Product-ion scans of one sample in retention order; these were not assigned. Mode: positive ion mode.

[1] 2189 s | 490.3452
**MAIN PEAKS (> 20 %)** 472.548,473.466,481.783
**OTHER PEAKS (≤ 20 %)** 189.111,270.199,277.128,312.248,317.247,325.316,343.237,347.348,371.237,389.219,411.480,414.821,431.304,432.684,433.297,446.226,448.462,464.355,468.408

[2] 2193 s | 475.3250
**MAIN PEAKS (> 20 %)** 306.134,307.137,362.197,363.200
**OTHER PEAKS (≤ 20 %)** 305.130,361.193,418.258,419.262

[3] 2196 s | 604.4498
**MAIN PEAKS (> 20 %)** 132.028,473.419
**OTHER PEAKS (≤ 20 %)** 184.014,265.334,267.332,326.349,417.386,454.354,492.509,500.292,517.460,519.229,541.576,544.444,547.284,557.591,560.734,567.464,569.435,586.501,587.494,595.584

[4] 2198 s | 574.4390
**MAIN PEAKS (> 20 %)** 413.406,473.358,475.407,489.668,516.384,529.565,539.572,556.505,557.561
**OTHER PEAKS (≤ 20 %)** 307.289,310.336,317.197,328.169,329.323,373.316,441.276,464.331,515.491,518.416,531.528,545.414,555.707

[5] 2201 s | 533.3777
**MAIN PEAKS (> 20 %)** 473.508,474.444,515.549
**OTHER PEAKS (≤ 20 %)** 294.341,407.425,424.869,435.440,438.392,448.344,449.460,459.525,475.424,476.110,477.423,487.583,490.437,497.490,508.708,516.482,524.915

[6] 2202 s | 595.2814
**MAIN PEAKS (> 20 %)** 239.206,322.028,578.219
**OTHER PEAKS (≤ 20 %)** 535.398,537.565,559.210,575.571,576.912,578.863

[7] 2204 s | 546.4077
**MAIN PEAKS (> 20 %)** 473.528,528.526,529.555
**OTHER PEAKS (≤ 20 %)** 235.153,263.163,279.176,327.349,371.427,403.385,444.517,462.270,472.416,482.685,483.554,486.481,488.344,494.367,500.503,511.495,517.433,519.270,531.927

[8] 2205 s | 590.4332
**MAIN PEAKS (> 20 %)** 394.231,395.304,572.546,573.502
**OTHER PEAKS (≤ 20 %)** 164.937,381.234,383.413,396.261,457.457,473.412,486.582,505.386,514.149,529.875,531.347,532.307,545.571,554.579,555.513,564.215,571.739,582.223

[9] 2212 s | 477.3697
**MAIN PEAKS (> 20 %)** 421.359,459.524,460.480
**OTHER PEAKS (≤ 20 %)** 123.120,151.182,179.088,191.114,195.132,204.163,300.679,323.372,383.322,404.266,417.304,419.344,420.486,423.671,428.383,432.488,435.506,441.503,469.430

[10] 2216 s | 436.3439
**MAIN PEAKS (> 20 %)** 391.275,419.346
**OTHER PEAKS (≤ 20 %)** 376.292,418.336

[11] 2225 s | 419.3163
**MAIN PEAKS (> 20 %)** 85.122,127.033,275.160,293.171
**OTHER PEAKS (≤ 20 %)** 99.119,113.036,141.103,148.963,167.046,261.144,265.295,273.293,279.138,289.241,307.259,363.326,401.370,402.427

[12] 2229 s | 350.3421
**MAIN PEAKS (> 20 %)** 86.076,241.052,294.203,332.392
**OTHER PEAKS (≤ 20 %)** 98.032,149.192,168.101,178.970,182.208,186.136,199.128,206.256,224.270,265.055,266.204,290.009,292.271,304.263,307.349,308.130,309.913,323.015

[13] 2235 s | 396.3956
**MAIN PEAKS (> 20 %)** 95.084,97.100,109.101,119.077,128.954,130.087,161.104,181.943,238.794,284.333,321.743,350.307,368.392,378.347

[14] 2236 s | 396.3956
**MAIN PEAKS (> 20 %)** 350.413,378.444,379.427
**OTHER PEAKS (≤ 20 %)** 97.061,109.107,112.153,123.118,165.124,193.188,208.175,235.212,284.335,298.686,308.358,311.234,322.989,336.223,340.307,340.919,351.263,361.334,367.303

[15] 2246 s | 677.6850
**MAIN PEAKS (> 20 %)** 338.322,339.329,340.326
**OTHER PEAKS (≤ 20 %)** 322.306,677.679

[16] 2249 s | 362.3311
**MAIN PEAKS (> 20 %)** 175.190,270.330,302.306,305.151,306.270,318.270,344.405
**OTHER PEAKS (≤ 20 %)** 117.099,123.926,125.159,151.041,176.162,219.211,222.244,239.247,274.697,281.251,294.140,304.275,307.089,326.095,343.356

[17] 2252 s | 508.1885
**MAIN PEAKS (> 20 %)** 237.037,459.136
**OTHER PEAKS (≤ 20 %)** 311.157,489.522,490.425,491.428

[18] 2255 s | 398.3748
**MAIN PEAKS (> 20 %)** 128.004,299.243,300.106,342.346,352.413,381.349
**OTHER PEAKS (≤ 20 %)** 111.037,203.148,227.045,230.111,240.100,256.106,285.355,297.269,298.132,313.065,314.227,337.764,339.390,353.718,355.077,356.232

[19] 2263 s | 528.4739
**MAIN PEAKS (> 20 %)** 443.240,470.517,472.548,493.393,510.459,511.411
**OTHER PEAKS (≤ 20 %)** 185.114,201.064,283.335,382.359,392.891,437.265,446.294,467.344,468.332,468.986,483.387,484.127,486.422,492.461,512.466,519.486

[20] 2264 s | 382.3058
**MAIN PEAKS (> 20 %)** 284.332,382.305
**OTHER PEAKS (≤ 20 %)** 95.085,99.044,109.952,230.968,232.191,285.906,338.341,340.063,364.393

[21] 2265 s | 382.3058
**MAIN PEAKS (> 20 %)** 364.394
**OTHER PEAKS (≤ 20 %)** 97.123,115.156,153.159,248.245,252.264,268.079,282.293,285.123,297.152,298.321,299.373,311.987,321.344,322.195,338.407,340.236,346.423,347.394,350.433,365.172,366.426

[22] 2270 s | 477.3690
**MAIN PEAKS (> 20 %)** 459.524,460.416
**OTHER PEAKS (≤ 20 %)** 102.124,140.027,164.998,193.192,209.164,231.230,340.182,361.290,412.299,415.510,417.204,419.115,421.380,431.475,436.378,441.511,446.510,447.530,449.361,469.116

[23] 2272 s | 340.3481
**MAIN PEAKS (> 20 %)** 305.323,323.368
**OTHER PEAKS (≤ 20 %)** 97.126,125.086,135.144,136.127,151.140,224.167,228.284,242.255,304.371

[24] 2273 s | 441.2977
**MAIN PEAKS (> 20 %)** 277.172,283.236,315.257,329.213,357.342,381.432,385.372,422.925,424.467
**OTHER PEAKS (≤ 20 %)** 129.049,196.181,255.088,267.287,284.230,287.320,325.261,339.288,355.309,359.399,379.377,382.357,409.461

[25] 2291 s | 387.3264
**MAIN PEAKS (> 20 %)** 201.078,369.322
**OTHER PEAKS (≤ 20 %)** 116.927,120.959,133.002,135.039,173.167,183.050,202.134,215.125,219.104,269.104,289.215,295.327,313.306,329.197,370.301

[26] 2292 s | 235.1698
**MAIN PEAKS (> 20 %)** 118.093
**OTHER PEAKS (≤ 20 %)** 56.931,121.115,129.046,133.063,139.140,179.049,180.178,189.205,207.086

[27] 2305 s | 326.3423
**MAIN PEAKS (> 20 %)** 251.079,308.312,309.354
**OTHER PEAKS (≤ 20 %)** 98.096,99.057,109.086,125.119,132.120,153.831,175.101,186.216,195.047,241.995,254.144,266.236,272.154,272.852,282.217,283.302,291.217,294.229,297.782

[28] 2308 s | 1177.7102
**MAIN PEAKS (> 20 %)** 885.610,886.614
**OTHER PEAKS (≤ 20 %)** 884.609,1133.717,1177.709

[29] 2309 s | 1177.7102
**MAIN PEAKS (> 20 %)** 885.749,886.780
**OTHER PEAKS (≤ 20 %)** 884.779,1133.998,1159.887

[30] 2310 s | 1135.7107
**MAIN PEAKS (> 20 %)** 844.756
**OTHER PEAKS (≤ 20 %)** 264.250,504.659,520.634,682.749

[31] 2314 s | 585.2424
**MAIN PEAKS (> 20 %)** 211.092,568.117
**OTHER PEAKS (≤ 20 %)** 339.998,566.932

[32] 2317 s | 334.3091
**MAIN PEAKS (> 20 %)** 115.118,127.076,195.158,203.220,231.189,250.070,278.324,292.101,298.354
**OTHER PEAKS (≤ 20 %)** 151.077,216.967

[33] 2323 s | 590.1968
**MAIN PEAKS (> 20 %)** 531.697,571.572,572.600,573.545
**OTHER PEAKS (≤ 20 %)** 270.199,339.387,394.460,474.699,475.396,485.512,504.917,513.470,514.714,529.445,530.529,532.581,539.518,544.913,545.843,560.210,564.268,580.925

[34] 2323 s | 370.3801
**MAIN PEAKS (> 20 %)** 352.358
**OTHER PEAKS (≤ 20 %)** 114.091,128.108,142.123,149.045,150.044,156.138,195.037,277.027,282.051,300.064,303.306,324.329,325.331

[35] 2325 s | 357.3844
**MAIN PEAKS (> 20 %)** 112.943,169.805,209.085,219.135,287.008,312.326,339.346

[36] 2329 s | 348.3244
**MAIN PEAKS (> 20 %)** 348.325
**OTHER PEAKS (≤ 20 %)** 112.076,121.100,152.969,254.821,301.336

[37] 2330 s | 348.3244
**MAIN PEAKS (> 20 %)** 109.010,123.058,150.040,151.100,154.072,210.245,249.167,277.184,289.058,290.057,306.372,316.280,330.144,331.179
**OTHER PEAKS (≤ 20 %)** 164.082,196.110,205.835,207.223,208.975,217.211,292.094,313.138

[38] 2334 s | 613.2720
**MAIN PEAKS (> 20 %)** 311.267,356.184,357.135,358.156,417.416,429.761,483.437,498.856,512.019,538.626,539.560,553.497,554.602,555.796,557.406,567.073,569.302,580.582,594.809,595.513,596.496
**OTHER PEAKS (≤ 20 %)** 469.231

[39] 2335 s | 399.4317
**MAIN PEAKS (> 20 %)** 255.184,299.187
**OTHER PEAKS (≤ 20 %)** 110.988,128.992,197.185,199.062,225.145,231.261,254.184,261.322,273.265,300.203,311.322,325.337,339.157,342.232,381.352,382.463

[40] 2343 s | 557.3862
**MAIN PEAKS (> 20 %)** 539.535,540.532
**OTHER PEAKS (≤ 20 %)** 123.046,137.018,186.201,191.246,298.116,311.270,369.217,425.398,467.677,481.378,497.411,499.441,501.485,511.458,513.524,521.394,525.534,527.408,538.536,548.975

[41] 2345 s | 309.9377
**MAIN PEAKS (> 20 %)** 126.833,128.874,140.103,189.074,228.076,254.245

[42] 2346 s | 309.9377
**MAIN PEAKS (> 20 %)** 226.277,240.246,250.229,265.163,268.205,282.342,292.350,293.226
**OTHER PEAKS (≤ 20 %)** 125.029,139.051,142.080,171.180,183.042,184.085,198.216,212.261,222.190,239.228,246.307,247.169,248.157,254.287

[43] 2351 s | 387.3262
**MAIN PEAKS (> 20 %)** 201.112
**OTHER PEAKS (≤ 20 %)** 145.079,173.200,187.097,203.201,205.166,217.182,219.127,243.238,275.305,331.314,352.384,369.431,370.431

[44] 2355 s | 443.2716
**MAIN PEAKS (> 20 %)** 387.241
**OTHER PEAKS (≤ 20 %)** 132.112,210.203,324.389,331.353,355.395,385.228,388.257,398.425,425.414,426.501

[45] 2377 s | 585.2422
**MAIN PEAKS (> 20 %)** 211.124,340.100,567.773,568.397
**OTHER PEAKS (≤ 20 %)** 270.060,273.888,297.227,325.309,445.261,465.473,475.442,511.467,522.625,525.277,527.574,540.552,549.526,556.099,566.696,574.261,576.439,577.111

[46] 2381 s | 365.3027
**MAIN PEAKS (> 20 %)** 347.409
**OTHER PEAKS (≤ 20 %)** 111.149,123.124,125.055,137.147,151.125,165.147,171.026,183.197,193.176,237.199,239.274,249.194,253.202,267.308,277.220,281.208,305.179,307.275,319.317,323.272,348.390

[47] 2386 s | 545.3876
**MAIN PEAKS (> 20 %)** 485.476,487.297,489.459,499.473,500.491,509.456,510.415,515.500,526.977,527.680,528.529
**OTHER PEAKS (≤ 20 %)** 255.272,353.142,398.416,415.273,433.423,459.434,460.153,481.655,482.587,503.399,516.702

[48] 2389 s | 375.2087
**MAIN PEAKS (> 20 %)** 263.083,319.146,375.209

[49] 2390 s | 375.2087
**MAIN PEAKS (> 20 %)** 319.181
**OTHER PEAKS (≤ 20 %)** 263.233,273.298,315.257,320.302,357.285,358.402,359.176

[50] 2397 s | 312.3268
**MAIN PEAKS (> 20 %)** 118.111,123.033,183.125,225.107,227.115,252.135,253.172,268.909,292.220,295.313
**OTHER PEAKS (≤ 20 %)** 85.118,124.832,134.998,143.120,153.083,168.090,214.173,217.268,220.253,248.112,254.173,271.214

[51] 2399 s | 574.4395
**MAIN PEAKS (> 20 %)** 313.355,314.374,489.387,518.516,529.575,539.590,556.485,557.620
**OTHER PEAKS (≤ 20 %)** 211.215,285.798,292.279,312.668,462.474,471.468,497.533,501.462,514.457,516.193,517.807,528.589,530.734,537.891

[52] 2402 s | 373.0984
**MAIN PEAKS (> 20 %)** 287.007,357.068
**OTHER PEAKS (≤ 20 %)** 267.001,267.999,268.997,270.976,283.264,285.010,286.010,301.056

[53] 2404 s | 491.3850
**MAIN PEAKS (> 20 %)** 431.340,433.431,473.500,483.088
**OTHER PEAKS (≤ 20 %)** 123.029,177.204,191.154,262.331,327.293,329.288,333.277,336.401,348.370,379.337,406.988,427.681,435.474,445.535,448.211,456.312,459.530,474.577

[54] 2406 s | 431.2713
**MAIN PEAKS (> 20 %)** 375.209
**OTHER PEAKS (≤ 20 %)** 98.984,125.133,149.024,208.953,210.951,311.295,319.146,361.023,431.270

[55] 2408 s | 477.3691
**MAIN PEAKS (> 20 %)** 432.521,459.455,460.365
**OTHER PEAKS (≤ 20 %)** 207.118,208.190,210.110,220.184,221.212,231.172,253.230,315.186,328.018,376.436,393.299,403.390,421.356,422.342,431.663,433.815,434.767,449.467,468.870

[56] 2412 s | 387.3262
**MAIN PEAKS (> 20 %)** 201.097
**OTHER PEAKS (≤ 20 %)** 149.046,173.067,201.909,217.246,219.143,243.231,275.313,327.078,369.420

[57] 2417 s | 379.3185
**MAIN PEAKS (> 20 %)** 361.350
**OTHER PEAKS (≤ 20 %)** 81.100,109.133,123.046,137.027,141.113,179.173,183.172,197.225,211.219,231.257,235.234,239.297,250.018,253.310,261.285,267.280,295.247,319.284,343.423,362.297,371.203

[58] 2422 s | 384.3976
**MAIN PEAKS (> 20 %)** 324.319,349.418,366.310,367.411
**OTHER PEAKS (≤ 20 %)** 130.992,161.086,170.153,171.143,175.123,191.106,199.110,201.139,227.154,270.286,271.299,293.286,298.220,300.366,311.248,321.150,337.348,356.435

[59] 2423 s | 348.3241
**MAIN PEAKS (> 20 %)** 89.006,127.157,136.141,143.069,203.142,205.023,245.237,266.961,271.083,281.168,285.307,303.356,304.203,305.066,305.940,330.244
**OTHER PEAKS (≤ 20 %)** 154.061,165.016,181.024,206.154,266.215,287.083

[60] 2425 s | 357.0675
**MAIN PEAKS (> 20 %)** 268.996,285.010,286.010,287.007,357.068
**OTHER PEAKS (≤ 20 %)** 176.172,212.240,227.892,266.999,267.999,270.976,338.380,341.034

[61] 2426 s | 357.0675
**MAIN PEAKS (> 20 %)** 203.180,268.229,269.141,286.186,287.149,296.267,297.279,318.342,338.398,339.376,340.254,349.072
**OTHER PEAKS (≤ 20 %)** 188.180,208.930,217.048,245.208,247.289,265.325,272.929,285.133,315.372,342.055

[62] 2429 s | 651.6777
**MAIN PEAKS (> 20 %)** 184.074,326.342
**OTHER PEAKS (≤ 20 %)** 185.078,190.974,206.971,209.233,226.965,307.111,363.173,441.888,456.395,481.401,545.373,547.715,612.236

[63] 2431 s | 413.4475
**MAIN PEAKS (> 20 %)** 189.016,301.142
**OTHER PEAKS (≤ 20 %)** 98.880,171.006,302.145,395.328

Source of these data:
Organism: Homo sapiens
Mass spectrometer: LTQ Orbitrap Velos
Method: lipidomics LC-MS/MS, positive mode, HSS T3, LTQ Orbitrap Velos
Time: 24 h
Treatment: mock infection (no virus)
Material: primary lung fibroblasts
Title: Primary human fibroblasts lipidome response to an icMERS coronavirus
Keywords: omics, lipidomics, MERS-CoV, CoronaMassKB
